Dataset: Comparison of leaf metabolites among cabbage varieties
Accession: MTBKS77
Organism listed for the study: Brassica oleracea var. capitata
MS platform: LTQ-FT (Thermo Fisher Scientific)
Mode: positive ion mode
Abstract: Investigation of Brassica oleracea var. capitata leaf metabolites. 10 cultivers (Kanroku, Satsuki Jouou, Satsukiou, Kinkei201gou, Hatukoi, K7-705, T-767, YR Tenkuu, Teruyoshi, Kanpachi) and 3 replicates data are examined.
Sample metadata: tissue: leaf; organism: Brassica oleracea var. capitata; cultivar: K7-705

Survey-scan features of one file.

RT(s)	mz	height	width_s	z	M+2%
2185	612.289	1.4e4	25	-	-
2185	697.480	1.2e4	26	-	-
2185	709.448	1.1e4	43	-	-
2185	579.270	7.1e3	10	-	-
2187	704.522	2.1e4	68	-	-
2187	1123.716	1.8e4	15	-	-
2188	418.222	3.2e4	11	-	-
2188	621.353	3.0e4	11	-	-
2188	432.238	2.2e4	9	-	-
2188	688.499	2.2e4	117	-	-
2188	766.205	2.0e4	11	-	-
2188	387.170	1.5e4	9	-	-
2188	343.266	9.3e3	13	-	-
2188	834.475	7.7e3	32	-	-
2190	266.228	2.5e4	25	-	-
2190	851.548	2.2e4	53	-	-
2190	271.188	1.9e4	18	-	-
2190	596.391	1.0e4	32	-	-
2192	266.231	4.0e4	20	-	-
2194	639.258	3.8e4	8	-	-
2194	725.494	1.5e4	46	-	-
2194	714.515	1.0e4	17	-	-
2195	625.275	2.8e4	1124	-	-
2195	1126.687	2.5e4	15	-	-
2195	835.520	1.2e4	62	-	-
2199	382.029	2.6e4	35	-	-
2199	253.074	1.1e4	7	-	-
2200	1495.716	3.3e4	18	-	-
2200	308.000	3.0e4	21	-	-
2200	223.605	2.1e4	15	-	-
2200	626.277	1.5e4	18	-	-
2200	1101.737	1.4e4	21	-	-
2200	727.329	1.2e4	15	-	-
2202	223.602	2.8e4	20	-	-
2202	253.098	1.2e4	13	-	-
2204	493.116	2.7e4	20	-	-
2205	495.114	1.8e4	14	-	-
2207	545.944	1.7e4	7	-	-
2209	811.402	2.4e4	13	-	-
2209	641.270	1.9e4	48	-	-
2209	1124.722	1.5e4	30	-	-
2210	249.206	2.4e4	16	-	-
2210	309.997	2.3e4	103	-	-
2210	685.495	7.9e3	11	-	-
2214	449.266	2.4e4	24	-	-
2214	608.267	1.5e4	25	-	-
2214	697.480	9.1e3	23	-	-
2214	376.021	7.3e3	11	-	-
2214	810.955	6.8e3	19	-	-
2216	308.000	2.1e4	22	-	-
2216	1123.717	1.7e4	18	-	-
2217	381.035	4.1e4	13	-	-
2219	599.502	1.5e4	12	-	-
2221	579.365	3.0e4	142	-	-
2221	249.206	2.2e4	16	-	-
2221	380.038	2.1e4	23	-	-
2221	540.623	6.8e3	19	-	-
2223	726.377	9.2e3	32	-	-
2223	707.481	6.2e3	25	-	-
2225	835.520	1.2e4	42	-	-
2225	1102.618	1.1e4	26	-	-
2225	727.329	8.2e3	24	-	-
2225	382.018	7.4e3	13	-	-
2227	607.265	3.5e4	231	-	-
2227	712.489	1.1e4	14	-	-
2227	1119.767	8.7e3	12	-	-
2229	728.366	1.0e4	20	-	-
2229	389.111	9.8e3	52	-	-
2229	377.047	7.8e3	17	-	-
2229	1118.791	6.8e3	20	-	-
2231	308.000	2.5e4	8	-	-
2233	315.093	1.7e4	28	-	-
2233	198.185	1.3e4	12	-	-
2233	235.185	7.3e3	14	-	-
2235	338.341	2.3e4	35	-	-
2235	811.903	1.3e4	34	-	-
2235	596.392	1.2e4	77	-	-
2235	266.235	8.7e3	38	-	-
2237	580.369	7.6e3	12	-	-
2239	1119.651	1.7e4	93	1	-
2239	713.499	1.0e4	28	-	-
2239	381.027	9.2e3	43	-	-
2239	724.458	7.2e3	12	-	-
2241	812.418	1.3e4	14	-	-
2241	612.289	1.3e4	49	-	-
2241	1124.752	8.2e3	26	-	-
2241	343.266	7.1e3	14	-	-
2243	540.928	1.0e4	34	-	-
2243	378.018	9.0e3	33	-	-
2243	540.622	8.1e3	14	-	-
2245	381.035	3.5e4	26	1	-
2245	382.029	2.3e4	14	-	-
2245	810.938	1.3e4	40	-	-
2249	541.281	3.4e4	61	-	-
2249	546.278	1.1e4	30	-	-
2249	599.503	9.6e3	20	-	-
2249	339.345	7.4e3	16	-	-
2249	338.333	7.2e3	16	-	-
2249	540.604	6.7e3	14	-	-
2251	308.000	2.4e4	24	-	-
2251	249.206	2.0e4	30	-	-
2251	714.514	1.4e4	28	-	-
2251	236.179	1.3e4	28	-	-
2251	267.236	1.1e4	62	-	-
2251	710.450	9.1e3	28	-	-
2251	1102.633	8.6e3	26	-	-
2251	1118.793	7.0e3	12	-	-
2251	725.438	6.1e3	12	-	-
2253	254.089	9.4e3	16	-	-
2253	685.507	7.8e3	18	-	-
2255	381.035	3.3e4	10	-	-
2255	834.406	9.5e3	12	-	-
2255	1119.767	9.1e3	22	-	-
2255	811.441	7.4e3	49	-	-
2257	235.174	1.1e4	71	-	-
2257	223.605	1.1e4	53	-	-
2259	338.341	2.6e4	18	-	-
2259	224.185	1.5e4	18	-	-
2259	266.227	7.7e3	16	-	-
2259	595.473	7.4e3	18	-	-
2259	579.270	7.3e3	18	-	-
2261	850.526	1.1e4	20	-	-
2261	480.157	1.1e4	26	-	-
2261	315.093	1.1e4	16	-	-
2261	376.287	1.0e4	29	-	-
2261	702.475	9.5e3	69	-	-
2263	309.997	2.0e4	30	-	-
2263	726.345	1.4e4	24	-	-
2263	730.538	1.4e4	46	-	-
2263	712.488	1.3e4	25	1	-
2263	377.049	7.1e3	22	-	-
2265	253.086	3.7e4	25	-	-
2265	249.206	2.1e4	12	-	-
2265	463.130	8.6e3	28	-	-
2265	707.481	6.6e3	20	-	-
2267	381.035	3.4e4	12	-	-
2267	811.904	1.5e4	29	-	-
2267	852.562	1.2e4	29	-	-
2267	1218.776	1.1e4	33	-	-
2267	1120.651	8.0e3	12	-	-
2267	689.503	7.5e3	14	-	-
2269	843.454	1.1e4	69	-	-
2269	694.452	1.1e4	26	-	-
2269	1118.793	1.1e4	25	-	-
2269	709.497	8.4e3	20	-	-
2269	235.185	7.8e3	28	-	-
2271	726.472	8.1e3	67	-	-
2271	449.266	6.9e3	8	-	-
2274	836.538	1.6e4	22	-	-
2276	381.035	3.3e4	14	-	-
2276	308.000	2.2e4	14	-	-
2276	376.021	1.1e4	76	-	-
2276	327.271	9.8e3	27	-	-
2278	382.029	2.8e4	41	-	-
2278	719.451	8.0e3	8	-	-
2278	810.955	7.2e3	51	-	-
2280	338.341	3.8e4	21	-	-
2282	343.266	1.4e4	27	-	-
2282	198.185	9.1e3	12	-	-
2282	748.521	8.0e3	33	-	-
2284	640.286	1.5e4	23	-	-
2286	551.853	2.6e4	209	-	-
2286	696.468	9.2e3	27	-	-
2288	1147.756	1.1e4	39	-	-
2288	609.238	1.1e4	55	-	-
2288	1139.575	7.7e3	12	-	-
2290	541.615	9.5e3	16	-	-
2292	308.000	2.3e4	31	-	-
2292	728.366	7.4e3	14	-	-
2294	716.522	1.1e4	10	-	-
2294	540.594	9.6e3	115	-	-
2296	267.236	1.1e4	38	-	-
2296	345.282	9.5e3	52	-	-
2296	738.508	6.9e3	17	-	-
2298	1101.616	1.7e4	106	-	-
2298	612.208	1.4e4	35	-	-
2298	810.938	1.3e4	41	-	-
2298	378.049	8.4e3	48	-	-
2298	704.509	8.2e3	17	-	-
2300	833.500	2.0e4	17	1	-
2300	309.997	2.0e4	56	-	-
2302	469.346	7.3e3	15	-	-
2302	266.235	6.2e3	19	-	-
2304	709.496	9.3e3	21	-	-
2304	379.047	9.0e3	54	-	-
2304	834.407	6.9e3	17	-	-
2304	811.876	6.4e3	19	-	-
2307	551.351	3.4e4	17	-	-
2307	249.206	1.8e4	8	-	-
2307	707.480	8.2e3	31	-	-
2309	615.404	1.7e4	13	-	-
2309	223.607	1.3e4	50	-	-
2309	694.453	1.2e4	93	-	-
2309	359.261	8.5e3	13	-	-
2311	338.341	4.5e4	19	-	-
2311	224.185	1.1e4	46	-	-
2313	833.473	1.9e4	298	-	-
2313	546.278	1.4e4	17	-	-
2313	626.279	1.3e4	21	-	-
2313	376.021	1.1e4	11	-	-
2313	378.018	1.0e4	77	-	-
2315	308.000	2.0e4	11	-	-
2315	235.185	1.1e4	67	-	-
2315	1102.636	7.8e3	27	-	-
2319	381.035	3.7e4	29	-	-
2319	249.206	2.2e4	11	-	-
2319	726.334	1.2e4	15	-	-
2319	377.050	7.3e3	19	-	-
2321	449.266	1.3e4	21	-	-
2321	480.157	1.1e4	36	-	-
2321	696.467	9.8e3	17	-	-
2324	469.348	1.1e4	21	-	-
2324	726.392	6.9e3	25	-	-
2326	1147.758	1.1e4	36	-	-
2326	236.177	9.5e3	21	-	-
2326	850.498	8.0e3	65	-	-
2328	758.570	1.3e4	25	-	-
2328	833.540	1.2e4	34	-	-
2328	223.603	8.2e3	25	-	-
2328	818.371	6.6e3	34	-	-
2330	561.818	8.2e3	19	-	-
2332	449.266	2.0e4	34	-	-
2332	747.487	7.3e3	13	-	-
2334	308.000	2.8e4	15	-	-
2334	380.039	2.0e4	21	-	-
2334	478.292	1.9e4	8	-	-
2334	1218.777	1.5e4	36	-	-
2334	724.456	7.7e3	46	-	-
2336	811.402	2.4e4	23	-	-
2336	725.514	8.2e3	27	-	-
2338	382.029	3.3e4	50	-	-
2338	253.086	2.4e4	38	-	-
2338	1102.774	1.0e4	21	-	-
2338	1120.652	9.3e3	48	-	-
2340	249.206	2.0e4	63	-	-
2340	1146.755	1.5e4	53	-	-
2340	1119.767	1.3e4	86	-	-
2340	391.284	9.3e3	40	-	-
2340	540.927	7.3e3	27	-	-
2340	376.288	6.9e3	21	-	-
2340	710.470	6.4e3	38	-	-
2342	540.622	9.0e3	86	-	-
2345	198.185	1.4e4	63	-	-
2347	381.035	3.5e4	25	-	-
2347	851.548	2.8e4	185	-	-
2347	324.207	1.1e4	23	-	-
2349	309.997	2.2e4	34	-	-
2349	493.117	1.7e4	25	-	-
2349	224.185	1.5e4	11	-	-
2349	709.496	1.3e4	32	-	-
2349	1102.620	1.1e4	51	-	-
2349	1294.754	1.1e4	15	-	-
2349	727.325	6.2e3	15	-	-
2351	709.510	8.8e3	80	-	-
2351	707.480	8.5e3	36	-	-
2353	495.114	1.7e4	53	-	-
2353	686.471	1.2e4	19	-	-
2353	239.212	8.9e3	80	-	-
2355	339.345	1.6e4	53	-	-
2355	1119.658	1.5e4	17	-	-
2357	520.339	3.2e4	11	-	-
2357	545.944	1.8e4	40	-	-
2357	376.022	1.1e4	46	-	-
2357	378.049	7.8e3	40	-	-
2357	834.411	7.0e3	8	-	-
2359	1293.754	8.4e3	25	-	-
2361	345.282	1.4e4	23	-	-
2361	610.306	1.3e4	76	-	-
2361	810.938	1.1e4	44	-	-
2361	223.604	8.9e3	17	-	-
2361	710.450	8.2e3	57	-	-
2361	342.732	7.1e3	15	-	-
2363	308.000	2.4e4	31	-	-
2363	711.481	1.5e4	17	-	-
2363	236.179	1.3e4	40	-	-
2363	1134.747	1.3e4	59	-	-
2366	608.267	1.7e4	50	-	-
2366	673.480	1.3e4	25	-	-
2366	689.502	1.2e4	59	-	-
2366	224.185	1.1e4	19	-	-
2366	725.440	9.0e3	36	-	-
2368	1118.650	2.8e4	598	-	-
2368	309.997	2.0e4	23	-	-
2368	1118.764	1.7e4	140	-	-
2370	266.232	4.2e4	48	-	-
2370	478.293	3.2e4	8	-	-
2370	1101.633	1.5e4	19	-	-
2370	389.111	1.4e4	55	-	-
2370	376.021	1.3e4	10	-	-
2370	341.250	1.2e4	53	-	-
2370	748.520	1.1e4	25	-	-
2370	609.237	1.1e4	21	-	-
2370	672.468	1.0e4	67	-	-
2370	1118.794	9.7e3	80	-	-
2372	1104.706	1.4e4	84	-	-
2372	843.454	9.9e3	38	-	-
2372	810.455	9.5e3	90	-	-
2374	343.266	1.2e4	80	-	-
2374	727.454	8.6e3	27	-	-
2376	339.345	2.0e4	23	-	-
2376	198.185	1.1e4	17	-	-
2376	1102.635	1.0e4	50	-	-
2376	810.342	9.8e3	31	-	-
2376	811.878	8.1e3	17	-	-
2376	359.261	8.0e3	23	-	-
2378	835.521	2.1e4	36	-	-
2378	253.086	2.0e4	19	-	-
2378	1124.755	7.2e3	34	-	-
2378	379.047	6.9e3	21	-	-
2380	480.157	1.3e4	46	-	-
2380	726.328	1.1e4	52	-	-
2380	338.334	1.0e4	110	-	-
2380	1218.775	9.5e3	27	-	-
2380	710.470	7.9e3	17	-	-
2380	579.270	7.3e3	27	-	-
2382	327.271	1.3e4	95	-	-
2382	713.480	7.7e3	61	-	-
2384	382.029	3.0e4	25	-	-
2384	308.000	2.6e4	19	-	-
2384	724.458	7.3e3	27	-	-
2387	236.186	1.7e4	32	-	-
2387	852.545	8.3e3	13	-	-
2387	725.512	7.8e3	21	-	-
2387	726.525	6.0e3	23	-	-
2389	726.493	1.6e4	13	-	-
2389	834.504	1.5e4	46	-	-
2389	852.563	1.1e4	32	-	-
2389	223.607	1.1e4	23	-	-
2391	1119.767	9.6e3	29	-	-
2391	728.509	8.4e3	29	-	-
2393	685.466	1.4e4	44	-	-
2393	493.117	1.2e4	38	-	-
2393	810.454	7.1e3	39	2	-
2393	726.449	6.9e3	21	-	-
2395	850.496	6.6e3	29	-	-
2397	541.281	2.9e4	27	-	-
2397	686.454	1.0e4	124	-	-
2397	712.488	1.0e4	34	-	-
2399	1123.717	1.9e4	167	-	-
2399	253.086	1.5e4	17	-	-
2399	709.496	1.3e4	25	-	-
2399	376.287	1.2e4	95	-	-
2401	565.350	2.3e4	98	-	-
2401	249.206	2.1e4	17	-	-
2401	612.289	1.4e4	13	-	-
2403	382.029	3.0e4	19	-	-
2403	380.037	1.9e4	15	-	-
2403	376.021	1.1e4	45	-	-
2403	1317.754	1.1e4	27	-	-
2403	657.266	7.0e3	31	-	-
2405	609.238	1.2e4	50	-	-
2405	1120.660	1.0e4	27	-	-
2405	469.347	6.8e3	23	-	-
2408	834.476	1.0e4	211	-	-
2408	673.480	9.3e3	31	-	-
2408	1119.767	8.7e3	13	-	-
2410	463.131	1.6e4	53	-	-
2410	1134.747	1.0e4	25	-	-
2410	700.499	9.5e3	29	-	-
2410	730.527	9.0e3	29	-	-
2410	726.473	8.3e3	25	-	-
2412	309.997	1.9e4	15	-	-
2412	253.086	1.9e4	15	-	-
2412	810.938	1.0e4	48	-	-
2412	1118.794	1.0e4	35	1	-
2412	579.365	9.7e3	60	-	-
2414	308.000	2.9e4	39	-	-
2414	731.542	1.2e4	24	-	-
2414	713.475	6.9e3	27	-	-
2416	223.605	9.0e3	26	-	-
2418	249.206	2.1e4	34	-	-
2418	359.261	1.0e4	62	-	-
2418	745.467	1.0e4	17	-	-
2418	1153.655	9.3e3	12	-	-
2418	707.493	7.9e3	31	-	-
2418	469.339	6.7e3	31	-	-
2420	493.117	1.6e4	27	-	-
2422	382.029	3.1e4	34	-	-
2422	339.345	2.0e4	35	-	-
2422	540.604	1.1e4	21	-	-
2422	1219.778	1.1e4	23	-	-
2422	1147.758	8.8e3	16	-	-
2426	540.593	1.1e4	41	3	-
2426	266.228	7.2e3	72	-	-
2428	381.035	4.2e4	41	1	-
2428	446.253	3.4e4	16	-	-
2428	341.250	1.2e4	16	-	-
2430	649.385	4.5e4	14	1	-
2430	376.305	1.9e4	16	-	-
2430	790.203	1.8e4	16	1	-
2430	460.269	1.7e4	10	-	-
2430	1101.631	1.6e4	33	-	-
2430	932.631	1.4e4	16	-	-
2430	708.437	1.2e4	30	-	-
2430	728.509	1.1e4	24	-	-
2432	794.236	2.6e4	11	-	-
2432	223.609	1.0e4	49	-	-
2432	686.470	9.6e3	32	-	-
2434	308.000	2.2e4	10	-	-
2434	532.348	1.8e4	8	-	-
